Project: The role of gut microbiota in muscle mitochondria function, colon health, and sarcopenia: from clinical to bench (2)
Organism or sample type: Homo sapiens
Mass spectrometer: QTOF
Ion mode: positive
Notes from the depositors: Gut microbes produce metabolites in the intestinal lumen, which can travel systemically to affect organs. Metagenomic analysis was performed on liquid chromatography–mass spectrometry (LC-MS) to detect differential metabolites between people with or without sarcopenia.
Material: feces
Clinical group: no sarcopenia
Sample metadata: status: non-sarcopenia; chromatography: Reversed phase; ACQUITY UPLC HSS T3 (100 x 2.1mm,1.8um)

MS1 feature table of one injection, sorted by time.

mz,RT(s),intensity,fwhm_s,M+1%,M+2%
91.0,124,3.4e2,8,-,-
391.2,124,1.3e3,4,-,-
254.2,124,5.1e2,12,-,-
354.2,124,4.8e2,4,-,-
228.2,125,5.8e2,8,-,-
154.0,125,4.8e2,76,-,-
304.2,125,3.9e2,2,-,-
137.0,125,2.4e2,2,-,-
255.1,125,3.6e2,4,-,-
116.0,125,3.2e2,16,-,-
155.1,125,2.4e2,3,-,-
229.2,126,1.1e3,17,-,-
251.1,126,9.5e2,3,-,-
196.1,126,7.1e2,8,-,-
153.1,126,4.5e2,6,-,-
136.1,126,4.1e2,2,-,-
179.1,126,3.7e2,7,-,-
251.1,126,5.5e2,5,-,-
254.1,126,4.4e2,14,-,-
409.2,126,3.9e2,5,-,-
143.0,127,1.1e3,11,-,-
187.1,127,1.0e3,41,-,-
218.1,127,7.5e2,4,-,-
137.1,127,2.9e2,3,-,-
253.1,127,4.9e2,8,-,-
247.1,127,4.2e2,3,-,-
97.0,127,3.7e2,13,-,-
234.1,127,2.9e2,4,-,-
257.0,128,1.2e3,43,-,-
253.1,128,6.6e2,6,-,-
81.1,128,4.9e2,19,-,-
136.1,128,4.9e2,14,-,-
191.0,128,4.4e2,4,-,-
125.0,128,3.9e2,5,-,-
129.0,128,2.4e2,5,-,-
311.1,128,1.5e3,3,-,-
127.0,128,1.1e3,3,-,-
294.1,128,6.4e2,3,-,-
309.0,128,5.4e2,3,-,-
165.1,128,5.1e2,5,-,-
